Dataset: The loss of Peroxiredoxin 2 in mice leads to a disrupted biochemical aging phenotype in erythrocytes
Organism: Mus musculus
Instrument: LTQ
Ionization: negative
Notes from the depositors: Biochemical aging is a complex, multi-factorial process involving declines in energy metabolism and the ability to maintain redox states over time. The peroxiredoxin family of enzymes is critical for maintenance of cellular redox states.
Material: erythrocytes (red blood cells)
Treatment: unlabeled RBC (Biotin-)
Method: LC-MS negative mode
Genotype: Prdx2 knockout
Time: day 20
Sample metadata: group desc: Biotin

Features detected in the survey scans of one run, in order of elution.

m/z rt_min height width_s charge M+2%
845.6 5.09 1.2e3 2 - -
723.3 5.09 9.8e2 5 - -
266.4 5.10 1.2e4 2 - -
286.5 5.10 3.0e3 9 - -
398.5 5.10 2.2e3 4 - -
396.2 5.10 2.1e3 6 - -
462.9 5.10 1.8e3 4 - -
218.2 5.10 1.6e3 5 - -
439.6 5.10 1.6e3 6 - -
635.2 5.10 1.2e3 8 - -
557.7 5.10 1.1e3 3 - -
738.2 5.10 9.8e2 7 - -
327.3 5.10 1.4e4 2 1 -
273.9 5.10 1.0e4 2 - -
265.3 5.10 5.2e3 2 - -
329.5 5.10 4.1e3 8 - -
275.0 5.10 3.9e3 3 - -
677.5 5.10 1.7e3 5 1 -
772.3 5.10 1.6e3 3 - -
411.3 5.10 1.4e3 4 - -
216.3 5.10 1.3e3 5 - -
884.2 5.10 1.2e3 3 - -
685.2 5.10 1.1e3 7 - -
612.4 5.10 1.1e3 3 - -
206.3 5.11 7.9e3 2 - -
344.2 5.11 7.7e3 2 - -
348.7 5.11 5.7e3 2 - -
424.3 5.11 3.1e3 2 - -
698.5 5.11 2.8e3 3 - -
566.6 5.11 1.2e3 3 - -
583.1 5.11 1.1e3 3 - -
686.5 5.11 1.0e3 1 - -
335.2 5.12 1.1e4 2 - -
337.1 5.12 7.7e3 2 - -
728.1 5.12 6.3e3 2 1 -
484.4 5.12 1.7e3 3 - -
436.3 5.12 1.4e3 2 - -
545.4 5.12 1.2e3 5 - -
386.2 5.12 1.1e3 4 - -
543.3 5.12 9.8e2 5 - -
395.3 5.13 2.2e3 2 - -
419.4 5.13 1.4e3 4 - -
458.5 5.13 1.1e3 3 - -
552.6 5.13 1.0e3 4 - -
806.4 5.13 1.0e3 4 - -
274.3 5.13 2.4e3 5 - -
461.1 5.13 1.8e3 3 - -
469.7 5.13 1.6e3 3 - -
834.4 5.13 1.6e3 4 - -
502.4 5.13 1.5e3 7 - -
423.5 5.13 1.5e3 5 - -
500.4 5.13 1.5e3 3 - -
520.4 5.13 1.3e3 8 - -
110.2 5.13 1.3e3 11 - -
273.2 5.14 6.0e3 2 - -
196.2 5.14 2.2e3 9 - -
959.8 5.14 1.2e3 3 - -
781.7 5.14 1.0e3 4 - -
263.1 5.15 1.1e4 2 - -
712.2 5.15 6.2e3 2 - -
389.3 5.15 5.6e3 2 - -
390.2 5.15 4.7e3 3 - -
540.3 5.15 3.5e3 1 - -
508.5 5.15 1.5e3 4 - -
523.9 5.15 1.5e3 3 - -
684.3 5.15 1.5e3 2 - -
931.2 5.15 1.2e3 4 - -
883.7 5.15 1.1e3 4 - -
647.7 5.15 1.1e3 6 - -
660.2 5.15 1.1e3 4 - -
376.0 5.16 9.0e3 2 - -
389.9 5.16 6.9e3 3 - -
144.3 5.16 4.6e3 3 - -
821.2 5.16 1.6e3 4 - -
642.0 5.16 1.5e3 4 - -
730.2 5.16 1.4e3 7 - -
514.4 5.16 1.3e3 4 - -
558.2 5.16 1.1e3 5 - -
301.1 5.16 1.2e4 3 - -
364.1 5.16 5.8e3 6 - -
432.3 5.16 2.5e3 7 - -
438.2 5.16 2.0e3 4 - -
602.2 5.16 1.7e3 3 - -
714.3 5.16 1.6e3 4 - -
519.0 5.16 1.4e3 3 - -
860.2 5.16 1.2e3 5 - -
482.6 5.16 1.2e3 6 - -
506.4 5.16 1.1e3 4 - -
378.2 5.17 6.2e3 4 - -
153.1 5.17 3.9e3 20 - -
352.5 5.17 3.4e3 3 - -
487.4 5.17 3.4e3 3 - -
426.3 5.17 3.2e3 3 - -
443.5 5.17 2.0e3 2 - -
419.0 5.17 1.7e3 4 - -
873.5 5.17 1.5e3 3 - -
848.0 5.18 3.3e3 3 - -
748.4 5.18 2.9e3 7 - -
760.3 5.18 2.8e3 6 - -
658.3 5.18 2.5e3 2 - -
324.4 5.18 2.5e3 8 - -
421.3 5.18 2.4e3 5 - -
504.2 5.18 1.8e3 5 - -
488.5 5.18 1.8e3 4 - -
493.1 5.18 1.5e3 4 - -
525.4 5.18 1.3e3 4 - -
532.4 5.18 1.1e3 10 - -
622.5 5.18 9.9e2 5 - -
291.2 5.18 1.2e4 4 - -
756.2 5.18 1.0e4 2 1 20
379.2 5.18 5.6e3 5 - -
656.2 5.18 5.2e3 2 - -
448.3 5.18 2.0e3 2 - -
713.3 5.18 2.0e3 6 - -
276.1 5.18 1.7e3 3 - -
522.5 5.18 1.0e3 4 - -
355.2 5.19 1.1e4 3 - -
416.2 5.19 6.5e3 3 - -
380.3 5.19 4.7e3 2 - -
288.2 5.19 3.6e3 2 - -
335.2 5.19 3.4e3 3 - -
392.4 5.19 3.2e3 7 - -
458.3 5.19 3.2e3 2 - -
428.7 5.19 2.1e3 3 - -
621.7 5.19 1.2e3 5 - -
241.2 5.20 1.0e4 3 - -
305.2 5.20 9.2e3 4 1 -
268.4 5.20 4.8e3 4 - -
449.2 5.20 2.9e3 3 - -
869.7 5.20 2.3e3 3 - -
204.2 5.20 1.6e3 12 - -
529.2 5.20 1.2e3 2 - -
400.2 5.21 6.5e3 2 - -
648.5 5.21 4.0e3 2 - -
861.4 5.21 3.1e3 4 - -
513.5 5.21 3.0e3 4 - -
459.4 5.21 2.8e3 3 - -
234.2 5.21 2.4e3 3 - -
538.1 5.21 2.0e3 3 - -
404.3 5.21 1.3e4 2 - -
221.3 5.21 8.9e3 2 - -
320.5 5.21 8.8e3 7 - -
242.5 5.21 6.7e3 6 - -
230.2 5.21 6.2e3 2 - -
391.4 5.21 5.9e3 4 - -
359.4 5.21 4.2e3 4 - -
302.4 5.21 4.2e3 8 - -
483.3 5.21 3.2e3 3 - -
831.5 5.21 2.8e3 3 - -
875.1 5.21 1.4e3 5 - -
452.2 5.21 1.3e3 4 - -
659.4 5.21 1.3e3 5 - -
580.3 5.21 1.1e3 5 - -
398.3 5.22 1.1e4 3 - -
770.3 5.22 9.3e3 2 1 21
134.3 5.22 6.4e3 39 - -
220.3 5.22 5.8e3 2 - -
448.6 5.22 4.0e3 4 - -
872.1 5.22 3.6e3 1 - -
623.2 5.22 3.5e3 3 - -
808.9 5.22 3.2e3 2 - -
584.1 5.22 2.9e3 5 - -
876.6 5.22 2.8e3 8 - -
462.6 5.22 2.7e3 4 - -
597.5 5.22 1.9e3 2 - -
661.3 5.22 1.5e3 3 - -
627.2 5.22 1.5e3 5 - -
709.5 5.22 1.0e3 2 - -
385.0 5.23 1.2e4 3 - -
463.0 5.23 5.9e3 3 - -
264.3 5.23 5.3e3 4 - -
808.1 5.23 3.6e3 3 - -
376.3 5.23 3.5e3 5 - -
777.5 5.23 2.3e3 3 - -
768.5 5.23 2.0e3 4 - -
734.2 5.23 1.9e3 9 - -
556.4 5.23 1.8e3 3 - -
479.2 5.23 1.2e4 2 - -
281.3 5.23 1.1e4 10 - -
360.1 5.23 5.5e3 6 - -
746.3 5.23 2.5e3 6 - -
247.2 5.23 2.2e3 7 - -
650.4 5.23 2.0e3 3 - -
495.9 5.23 1.6e3 3 - -
525.3 5.24 8.6e3 3 - -
515.4 5.24 8.1e3 3 - -
570.1 5.24 7.2e3 1 1 -
372.5 5.24 6.6e3 4 - -
510.2 5.24 5.8e3 2 - -
152.2 5.24 5.6e3 21 - -
511.4 5.24 5.5e3 2 - -
508.2 5.24 5.2e3 3 - -
354.7 5.24 4.5e3 3 - -
438.4 5.24 4.4e3 7 - -
509.3 5.24 3.4e3 1 - -
512.5 5.24 3.2e3 4 - -
567.1 5.24 2.9e3 2 - -
408.3 5.24 2.3e3 3 - -
698.2 5.24 1.8e3 7 - -
842.2 5.24 1.2e3 5 - -
